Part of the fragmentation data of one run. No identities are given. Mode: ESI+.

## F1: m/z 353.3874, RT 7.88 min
peaks = [
    (165.0438,62),
    (166.0589,4),
    (214.9624,100),
    (215.9599,7),
    (216.9429,12),
    (273.0411,5),
    (273.9990,2),
    (284.9965,72),
    (285.9786,12),
    (286.9478,8),
    (292.9775,5),
    (310.9929,5),
    (320.9765,19),
    (321.9843,4),
    (322.9991,3)
]

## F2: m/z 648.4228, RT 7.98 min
peaks = [
    (202.0172,3),
    (292.1167,4),
    (318.0747,100),
    (318.9997,15),
    (319.9712,4),
    (355.0950,2),
    (360.0628,14),
    (361.0607,3),
    (372.0468,83),
    (373.1101,18),
    (374.0931,5),
    (630.1295,3)
]

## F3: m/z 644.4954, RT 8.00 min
peaks = [
    (202.0422,3),
    (292.0667,12),
    (318.0693,73),
    (319.0376,16),
    (320.1520,3),
    (348.2373,2),
    (353.1654,100),
    (354.1692,21),
    (372.0648,13),
    (373.0878,4),
    (456.1830,5),
    (457.2210,2),
    (474.2090,20),
    (475.2190,3),
    (574.9613,2),
    (610.8318,2),
    (612.2724,2),
    (616.2026,3),
    (624.9247,13),
    (626.0918,9)
]

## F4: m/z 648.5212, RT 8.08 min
peaks = [
    (202.0009,2),
    (292.0656,7),
    (292.9572,3),
    (318.0509,95),
    (319.0865,20),
    (360.0855,13),
    (361.0755,3),
    (372.0876,100),
    (373.0699,23),
    (374.1864,2),
    (478.2226,2),
    (561.8510,2),
    (598.8346,2),
    (604.9672,2),
    (615.0605,8),
    (616.0834,2),
    (620.2432,2),
    (628.9305,7),
    (630.0345,5),
    (631.1503,5),
    (631.9584,3)
]

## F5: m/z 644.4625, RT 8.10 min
peaks = [
    (203.0104,3),
    (257.1317,3),
    (292.1427,14),
    (303.0009,3),
    (308.9959,3),
    (318.0256,66),
    (319.0603,14),
    (320.0627,3),
    (325.0275,3),
    (353.1550,100),
    (354.1207,22),
    (372.0358,8),
    (373.0161,3),
    (385.0811,4),
    (456.2533,7),
    (457.1853,4),
    (474.2224,11),
    (475.2464,4),
    (504.9905,11),
    (528.8782,3),
    (533.1309,3),
    (534.9596,3),
    (539.9330,3),
    (541.9601,3),
    (568.9852,6),
    (585.0779,4),
    (600.1569,3),
    (602.0908,4),
    (603.1073,4),
    (609.0485,4),
    (610.9391,10),
    (612.9149,3),
    (625.0475,11),
    (626.1845,5),
    (626.9786,24),
    (636.8656,4)
]

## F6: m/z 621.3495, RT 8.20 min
peaks = [
    (259.0664,5),
    (287.0375,6),
    (288.0118,5),
    (501.1166,2),
    (502.0596,2),
    (511.0305,3),
    (529.0156,6),
    (530.0657,3),
    (543.0881,3),
    (557.0479,7),
    (560.9748,4),
    (562.0426,7),
    (563.0029,2),
    (571.0184,17),
    (572.0560,9),
    (589.0322,100),
    (589.9977,30),
    (590.9973,8),
    (602.9823,7)
]

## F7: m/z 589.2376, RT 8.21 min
peaks = [
    (215.9490,6),
    (217.0582,4),
    (231.0431,6),
    (242.9959,9),
    (247.0351,7),
    (259.0554,77),
    (260.0083,10),
    (270.9872,5),
    (275.0199,10),
    (286.9924,14),
    (288.0486,6),
    (302.9703,6),
    (313.0339,9),
    (313.9810,5),
    (331.0505,5),
    (450.1032,4),
    (485.0865,5),
    (497.0631,7),
    (501.0524,11),
    (511.0274,12),
    (511.9555,4),
    (513.0098,4),
    (527.0214,10),
    (528.0583,6),
    (529.0172,43),
    (530.0408,24),
    (531.0181,6),
    (542.9833,8),
    (556.9738,60),
    (557.9722,18),
    (561.0446,100),
    (562.0369,23),
    (563.0316,6),
    (570.9636,41),
    (571.9845,18),
    (573.0221,4)
]

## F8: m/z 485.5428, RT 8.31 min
peaks = [
    (165.0905,6),
    (175.0917,2),
    (206.0826,4),
    (238.1036,3),
    (310.0773,2),
    (322.0676,17),
    (323.0818,3),
    (363.1276,100),
    (364.1168,22),
    (365.1684,4),
    (425.1417,53),
    (426.1498,19),
    (427.1890,2),
    (443.1341,22),
    (444.2017,5),
    (445.1969,6),
    (467.1656,8),
    (468.1722,3),
    (469.1181,5)
]

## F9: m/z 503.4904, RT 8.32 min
peaks = [
    (207.0335,3),
    (238.1167,4),
    (340.1364,2),
    (381.1359,13),
    (382.1208,13),
    (383.1854,3),
    (443.1666,100),
    (444.1601,27),
    (445.2328,4),
    (461.1751,34),
    (462.1029,9),
    (463.1342,3),
    (485.1219,7),
    (486.1241,3)
]

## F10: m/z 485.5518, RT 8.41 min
peaks = [
    (165.0669,4),
    (175.1101,3),
    (191.0877,2),
    (238.0843,3),
    (279.1756,2),
    (322.1169,16),
    (323.1102,5),
    (363.1346,100),
    (364.1148,22),
    (365.1365,3),
    (425.1420,53),
    (426.1590,18),
    (427.2259,3),
    (442.1595,4),
    (443.1636,17),
    (444.1477,5),
    (445.1983,6),
    (467.1648,6),
    (469.1795,5)
]

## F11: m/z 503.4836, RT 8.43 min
peaks = [
    (238.0996,4),
    (381.1900,13),
    (382.1479,13),
    (383.1417,3),
    (393.0735,5),
    (443.1563,100),
    (444.1333,29),
    (445.2254,5),
    (461.1625,27),
    (462.1899,9),
    (485.1629,8),
    (486.1015,2),
    (487.1789,2)
]

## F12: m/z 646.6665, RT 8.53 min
peaks = [
    (202.0203,3),
    (292.1080,2),
    (318.0540,100),
    (319.0455,15),
    (360.0337,23),
    (361.0825,8),
    (372.0596,69),
    (373.1075,15),
    (374.0534,2),
    (476.3234,5),
    (615.0020,2),
    (628.3217,3)
]

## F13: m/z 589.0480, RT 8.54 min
peaks = [
    (259.0125,30),
    (259.9539,5),
    (274.9960,7),
    (286.9889,12),
    (288.0370,6),
    (303.0008,6),
    (312.9752,5),
    (315.1369,3),
    (331.0208,26),
    (331.9570,6),
    (442.0444,7),
    (453.0559,6),
    (469.0197,6),
    (472.9910,4),
    (475.1966,6),
    (500.9830,5),
    (511.0320,17),
    (511.9774,4),
    (513.0990,6),
    (527.1274,7),
    (529.0147,24),
    (530.0188,13),
    (539.0405,4),
    (543.0416,22),
    (544.0460,16),
    (547.0723,4),
    (554.9694,33),
    (555.9374,21),
    (556.9827,33),
    (557.9628,9),
    (560.9810,15),
    (569.0383,4),
    (569.9487,5),
    (571.0211,100),
    (572.0913,35),
    (573.0630,4)
]

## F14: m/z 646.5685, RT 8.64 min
peaks = [
    (202.0135,3),
    (292.1978,2),
    (318.0270,100),
    (319.0458,19),
    (320.0045,3),
    (337.0421,3),
    (360.0453,30),
    (361.1250,6),
    (372.0476,70),
    (373.0783,19),
    (374.0323,3),
    (476.2593,8),
    (486.2186,3),
    (572.0728,2),
    (597.9738,4),
    (615.9785,4),
    (626.9260,26),
    (627.9279,6),
    (629.0716,9),
    (629.9824,17),
    (634.8030,4),
    (644.1819,3)
]

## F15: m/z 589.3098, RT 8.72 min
peaks = [
    (230.9718,2),
    (246.9760,2),
    (258.9884,7),
    (275.0317,3),
    (287.0407,9),
    (287.9769,9),
    (303.0501,3),
    (312.9783,4),
    (469.0347,5),
    (470.0163,3),
    (473.1389,3),
    (496.9983,3),
    (501.0181,6),
    (511.0120,18),
    (512.0609,10),
    (513.0040,7),
    (529.0106,15),
    (530.0425,11),
    (530.9639,3),
    (543.0262,3),
    (556.9860,5),
    (561.0240,15),
    (562.0309,5),
    (571.0146,100),
    (572.0096,36),
    (572.9982,5)
]

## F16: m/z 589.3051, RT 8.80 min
peaks = [
    (216.1229,2),
    (247.0633,2),
    (259.0261,6),
    (260.0337,5),
    (272.9894,2),
    (275.0498,4),
    (287.0397,13),
    (288.0428,8),
    (313.0530,4),
    (314.0082,2),
    (326.9864,3),
    (331.0473,2),
    (344.9848,3),
    (442.0220,2),
    (469.0190,9),
    (469.9781,3),
    (471.0904,2),
    (496.9988,4),
    (501.0627,4),
    (511.0128,19),
    (512.0161,9),
    (513.0106,3),
    (515.9625,2),
    (529.0000,17),
    (530.0361,10),
    (531.0264,4),
    (538.9980,2),
    (542.9207,3),
    (556.9848,10),
    (558.0527,3),
    (561.0861,11),
    (562.0160,5),
    (570.9956,100),
    (571.9818,32),
    (573.0414,9)
]

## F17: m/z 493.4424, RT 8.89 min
peaks = [
    (219.1473,5),
    (247.0946,10),
    (267.0862,8),
    (295.1439,7),
    (301.1701,12),
    (346.1613,38),
    (346.8853,3),
    (347.1529,11),
    (349.1466,15),
    (350.1324,2),
    (394.1287,90),
    (395.1297,30),
    (396.2153,3),
    (422.1339,6),
    (423.1946,2),
    (448.1824,20),
    (449.2069,8),
    (450.1798,3),
    (464.6716,3),
    (465.2320,100),
    (466.2550,29),
    (467.2853,2)
]

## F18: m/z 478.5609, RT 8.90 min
peaks = [
    (148.0085,29),
    (159.9293,8),
    (175.1233,6),
    (190.1172,4),
    (201.9944,100),
    (203.0000,18),
    (215.1435,8),
    (217.0959,6),
    (223.0145,4),
    (241.9868,5),
    (259.1697,17),
    (260.1903,6),
    (265.0218,4),
    (271.1319,5),
    (281.8704,8),
    (282.0530,9),
    (293.1226,6),
    (310.1830,10),
    (311.2212,4),
    (312.1639,4),
    (324.1685,6),
    (336.1179,7),
    (338.3028,4),
    (338.9938,10),
    (339.2529,5),
    (351.0778,6),
    (365.1802,6),
    (374.2092,5),
    (392.1351,5),
    (418.1729,5),
    (442.1800,5),
    (443.3101,9),
    (459.2288,11),
    (460.2557,29),
    (461.2009,7),
    (461.9919,4)
]

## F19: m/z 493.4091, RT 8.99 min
peaks = [
    (219.1672,3),
    (247.1352,5),
    (261.0724,5),
    (267.1088,3),
    (275.1182,3),
    (287.0813,6),
    (295.1134,6),
    (296.0764,3),
    (301.1863,7),
    (302.2166,3),
    (346.1579,32),
    (347.1769,7),
    (349.1446,6),
    (394.1424,76),
    (394.8290,5),
    (395.1638,23),
    (396.1263,2),
    (422.1640,4),
    (423.1537,2),
    (448.1904,22),
    (449.2010,6),
    (464.3789,2),
    (465.2393,100),
    (466.2383,25),
    (474.2206,3),
    (476.3082,5)
]

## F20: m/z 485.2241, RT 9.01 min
peaks = [
    (171.0843,20),
    (175.2078,2),
    (206.0989,2),
    (237.1358,3),
    (238.1641,3),
    (255.2426,2),
    (279.0685,3),
    (284.1077,40),
    (285.1071,9),
    (313.2708,100),
    (314.2564,21),
    (315.2957,13),
    (322.1227,18),
    (323.1771,5),
    (351.1741,3),
    (363.1268,98),
    (364.1089,22),
    (380.0509,3),
    (407.9597,3),
    (425.1222,60),
    (426.1617,20),
    (427.1668,5),
    (431.0423,4),
    (441.1143,13),
    (442.0853,6),
    (443.1346,25),
    (444.2252,7),
    (445.0901,10),
    (446.7406,3),
    (459.0035,8),
    (464.9911,2),
    (465.2768,4),
    (466.2802,7),
    (467.1621,13),
    (468.2561,5),
    (469.0562,4)
]

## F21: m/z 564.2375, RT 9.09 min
peaks = [
    (231.0234,9),
    (231.9966,2),
    (294.0047,12),
    (295.0173,3),
    (515.0043,5),
    (529.0724,4),
    (531.0317,3),
    (546.2319,2),
    (546.9859,100),
    (547.6689,8),
    (547.9608,24),
    (548.9762,5)
]

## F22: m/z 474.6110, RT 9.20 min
peaks = [
    (148.0245,7),
    (159.0834,5),
    (159.9881,9),
    (173.0647,4),
    (185.1064,3),
    (187.0739,2),
    (199.1174,4),
    (201.9885,100),
    (203.0229,12),
    (204.1174,4),
    (213.0787,2),
    (215.1003,2),
    (216.0272,3),
    (227.0971,3),
    (255.1396,6),
    (268.0060,2),
    (273.2147,9),
    (274.2152,3),
    (294.0961,4),
    (335.1169,3),
    (353.1582,58),
    (354.1765,9),
    (438.4253,3),
    (456.1538,7)
]

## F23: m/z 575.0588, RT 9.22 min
peaks = [
    (231.1655,4),
    (259.0101,5),
    (266.1819,17),
    (274.9495,3),
    (284.2054,6),
    (285.0152,9),
    (287.0182,4),
    (298.9897,3),
    (301.0015,8),
    (301.9965,3),
    (303.0004,7),
    (304.0098,3),
    (305.0217,3),
    (312.9850,2),
    (317.0664,4),
    (368.0604,2),
    (451.0744,3),
    (487.0236,4),
    (498.0051,2),
    (513.0118,3),
    (514.9884,6),
    (515.9998,3),
    (528.9457,4),
    (541.0184,4),
    (542.0432,9),
    (543.0103,21),
    (544.0566,10),
    (544.9869,4),
    (546.0968,4),
    (554.8483,3),
    (556.3346,9),
    (556.9413,100),
    (557.4633,2),
    (557.9345,30),
    (558.3657,11),
    (559.0358,3)
]

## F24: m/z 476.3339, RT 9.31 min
peaks = [
    (147.9750,6),
    (160.0227,5),
    (187.0859,5),
    (201.0855,2),
    (201.9760,100),
    (203.0049,11),
    (257.2185,30),
    (258.1063,6),
    (270.0559,3),
    (275.1819,14),
    (276.1261,2),
    (282.0809,5),
    (311.2167,2),
    (337.3356,2),
    (355.0712,3),
    (388.1484,3),
    (458.1746,9)
]

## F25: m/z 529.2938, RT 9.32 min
peaks = [
    (258.0380,8),
    (260.1156,14),
    (267.9284,11),
    (271.0470,11),
    (272.9714,8),
    (345.0768,8),
    (383.1911,7),
    (388.1710,18),
    (410.2176,11),
    (413.0846,9),
    (414.8969,11),
    (426.9068,9),
    (440.0450,16),
    (442.9282,14),
    (452.1157,9),
    (457.3567,8),
    (468.9692,46),
    (471.0927,18),
    (485.0112,28),
    (486.9819,12),
    (494.0552,17),
    (497.1268,20),
    (498.0052,30),
    (498.8031,9),
    (499.5849,13),
    (500.1172,8),
    (501.2181,100),
    (502.0739,17),
    (503.1041,8),
    (506.3663,9),
    (507.9749,13),
    (511.1454,13),
    (513.5169,11),
    (514.9640,22),
    (515.9670,16),
    (517.0223,9)
]

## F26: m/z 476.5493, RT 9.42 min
peaks = [
    (148.0312,5),
    (159.9966,4),
    (163.1051,2),
    (187.1954,3),
    (201.1095,2),
    (202.0177,100),
    (203.0123,13),
    (203.9233,2),
    (257.1945,22),
    (258.1476,5),
    (275.1597,12),
    (276.2844,2),
    (282.0677,2),
    (458.2182,5),
    (459.2072,3)
]

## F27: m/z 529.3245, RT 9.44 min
peaks = [
    (215.0112,7),
    (242.9836,13),
    (257.0108,9),
    (258.9741,11),
    (270.9877,17),
    (272.0393,10),
    (272.9771,10),
    (358.0644,8),
    (383.1136,6),
    (429.0704,8),
    (440.3044,5),
    (451.2403,6),
    (469.0358,15),
    (470.1440,12),
    (471.0522,9),
    (476.2288,8),
    (478.9893,11),
    (479.9907,8),
    (483.0108,9),
    (484.1379,9),
    (485.0410,8),
    (486.0463,5),
    (494.8837,5),
    (495.9972,28),
    (496.9914,76),
    (498.0967,21),
    (499.0150,5),
    (501.2185,33),
    (502.1724,11),
    (507.2317,7),
    (509.9979,11),
    (511.0371,100),
    (512.0234,33),
    (513.0179,22),
    (514.9722,12),
    (527.1788,5)
]

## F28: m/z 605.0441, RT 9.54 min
peaks = [
    (217.0209,2),
    (230.9451,3),
    (243.0474,4),
    (243.9735,2),
    (246.9916,8),
    (259.0104,9),
    (261.0276,10),
    (272.9937,3),
    (275.0167,11),
    (284.9980,2),
    (286.9872,5),
    (301.0273,8),
    (302.9500,14),
    (317.0136,4),
    (328.9619,11),
    (330.9802,10),
    (483.0099,3),
    (500.9835,3),
    (512.9820,3),
    (515.0849,3),
    (526.9791,6),
    (527.9797,3),
    (529.0159,5),
    (543.0963,5),
    (545.0217,56),
    (545.9637,16),
    (554.9531,6),
    (559.0129,10),
    (560.0742,4),
    (561.0248,4),
    (562.0945,3),
    (572.9878,11),
    (573.9990,5),
    (587.0089,100),
    (587.9659,28),
    (588.9517,4)
]

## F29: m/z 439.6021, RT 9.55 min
peaks = [
    (159.1064,3),
    (161.0803,33),
    (162.0723,6),
    (164.1324,6),
    (173.0514,87),
    (174.0758,21),
    (183.0635,10),
    (185.0799,4),
    (187.1130,4),
    (198.0846,27),
    (199.1186,9),
    (200.0982,6),
    (211.0725,12),
    (212.0562,7),
    (213.1024,11),
    (254.1004,5),
    (255.2214,3),
    (269.2004,6),
    (270.1715,4),
    (283.2013,6),
    (295.2819,4),
    (305.0609,4),
    (323.2255,5),
    (326.9587,4),
    (329.2537,12),
    (341.1904,100),
    (342.1512,19),
    (343.0366,6),
    (354.2521,4),
    (369.8000,4),
    (420.2336,7),
    (421.3320,19),
    (422.3040,5),
    (423.2884,13),
    (430.5196,4),
    (432.1182,4)
]

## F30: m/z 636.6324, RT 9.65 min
peaks = [
    (247.1597,11),
    (265.2405,2),
    (291.1872,6),
    (306.1566,100),
    (307.1785,14),
    (308.1945,3),
    (348.2261,2),
    (351.1409,4),
    (353.1865,39),
    (354.1716,10),
    (366.2031,3),
    (431.2011,5),
    (481.1999,2),
    (577.3446,25),
    (578.3246,6),
    (579.2272,2),
    (621.2509,17)
]

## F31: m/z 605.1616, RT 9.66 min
peaks = [
    (247.0241,7),
    (258.9722,6),
    (260.0434,5),
    (275.0227,7),
    (286.9910,5),
    (300.9932,6),
    (302.9726,16),
    (317.0047,5),
    (329.0203,14),
    (329.9706,5),
    (330.9997,15),
    (403.1296,7),
    (499.9467,5),
    (501.0250,9),
    (527.0449,5),
    (529.0467,6),
    (530.0361,7),
    (530.9604,6),
    (531.1565,6),
    (542.9862,9),
    (544.9778,34),
    (545.9667,8),
    (546.9464,5),
    (554.9884,49),
    (555.9897,10),
    (557.0019,5),
    (558.9598,13),
    (559.2247,5),
    (571.8953,6),
    (572.9513,28),
    (574.1465,6),
    (577.0270,5),
    (586.1279,7),
    (586.9923,100),
    (587.9937,32),
    (589.0234,8)
]

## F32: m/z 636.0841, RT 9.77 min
peaks = [
    (247.1529,10),
    (263.1791,4),
    (289.1869,8),
    (290.1649,3),
    (306.1781,100),
    (307.1955,22),
    (324.1560,25),
    (325.1967,5),
    (333.1765,4),
    (335.1192,2),
    (351.1740,38),
    (352.1715,7),
    (353.1653,8),
    (394.1902,59),
    (395.1942,12),
    (575.3154,24),
    (576.3196,9),
    (577.3429,5)
]

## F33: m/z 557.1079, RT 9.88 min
peaks = [
    (525.0710,94),
    (526.0135,100),
    (526.9945,31),
    (528.0350,5),
    (528.9910,3),
    (539.0162,41),
    (540.0300,12),
    (541.1129,3),
    (555.2143,11)
]

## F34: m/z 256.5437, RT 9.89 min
peaks = [
    (149.0529,100),
    (207.0938,3)
]

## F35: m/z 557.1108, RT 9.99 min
peaks = [
    (313.3045,13),
    (477.4779,3),
    (496.9767,2),
    (500.3596,2),
    (511.2519,6),
    (525.0499,96),
    (526.0125,100),
    (527.0039,25),
    (528.0738,5),
    (528.9751,6),
    (537.2047,31),
    (538.1844,8),
    (539.0414,30),
    (540.0297,10),
    (540.8724,2),
    (555.2280,88)
]

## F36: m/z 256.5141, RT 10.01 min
peaks = [
    (115.1154,35),
    (139.1420,7),
    (151.1748,25),
    (159.1146,15),
    (160.0211,16),
    (165.9902,12),
    (168.9590,11),
    (170.8969,35),
    (186.9902,34),
    (199.2095,21),
    (215.0273,86),
    (218.0844,15),
    (219.0531,100),
    (237.1472,25),
    (238.0207,7),
    (239.1778,26),
    (240.2608,3)
]

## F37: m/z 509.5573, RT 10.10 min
peaks = [
    (196.0844,3),
    (198.1094,30),
    (199.1094,5),
    (242.0585,3),
    (254.0980,4),
    (266.1516,5),
    (310.0521,2),
    (373.1365,19),
    (374.1273,8),
    (385.1309,32),
    (386.1162,11),
    (397.1235,7),
    (441.1744,100),
    (442.1583,26),
    (453.1749,53),
    (453.8071,3),
    (454.1756,12)
]

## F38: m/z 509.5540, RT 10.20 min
peaks = [
    (196.0786,3),
    (198.1342,23),
    (199.1624,5),
    (242.0604,4),
    (254.0407,6),
    (266.2126,6),
    (322.1658,3),
    (373.1332,29),
    (374.1064,8),
    (385.1162,35),
    (386.1120,12),
    (397.1236,6),
    (398.1274,3),
    (441.1842,100),
    (442.1912,24),
    (453.1583,64),
    (454.1979,18)
]

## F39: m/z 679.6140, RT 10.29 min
peaks = [
    (350.2255,4),
    (453.1861,8),
    (454.2054,5),
    (465.1790,29),
    (466.1533,6),
    (517.2311,13),
    (518.1600,3),
    (521.2513,100),
    (522.2319,39),
    (525.1362,3),
    (529.2097,6),
    (537.1312,8),
    (549.1909,13),
    (550.1607,7),
    (555.1034,3),
    (561.1630,5),
    (562.1960,6),
    (575.2523,7),
    (576.1572,4),
    (585.2451,24),
    (586.2714,12),
    (587.2056,8),
    (588.2125,7),
    (593.1846,33),
    (594.1555,9),
    (605.1624,35),
    (606.1973,10),
    (611.1718,14),
    (617.2646,25),
    (618.2748,9),
    (623.1927,15),
    (624.2557,4),
    (643.3151,6),
    (660.8216,4),
    (661.2247,47),
    (662.2086,16)
]

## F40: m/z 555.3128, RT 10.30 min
peaks = [
    (243.1155,5),
    (259.0531,5),
    (313.3106,12),
    (329.0845,5),
    (359.2127,7),
    (375.1259,4),
    (377.1508,5),
    (399.1652,6),
    (419.9281,6),
    (436.3354,5),
    (449.0196,6),
    (450.0843,5),
    (461.1483,5),
    (464.1789,5),
    (468.1783,5),
    (495.1269,5),
    (497.0759,5),
    (510.2733,8),
    (511.2611,6),
    (512.2578,8),
    (512.5888,4),
    (514.1809,5),
    (518.9595,6),
    (519.1945,5),
    (521.1129,5),
    (522.9219,7),
    (523.9282,5),
    (524.9977,100),
    (525.9921,68),
    (528.9523,21),
    (532.6155,7),
    (534.4592,7),
    (536.1582,14),
    (537.2982,14),
    (538.2084,8),
    (539.0352,44)
]

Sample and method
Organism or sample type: Fungi
Mass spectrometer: amaZon X
Preparation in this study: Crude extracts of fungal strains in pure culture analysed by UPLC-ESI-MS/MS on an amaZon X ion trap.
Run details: method: UPLC-ESI-MS/MS, amaZon X; setting: root endosphere isolate; material: crude extract of pure fungal culture
Study: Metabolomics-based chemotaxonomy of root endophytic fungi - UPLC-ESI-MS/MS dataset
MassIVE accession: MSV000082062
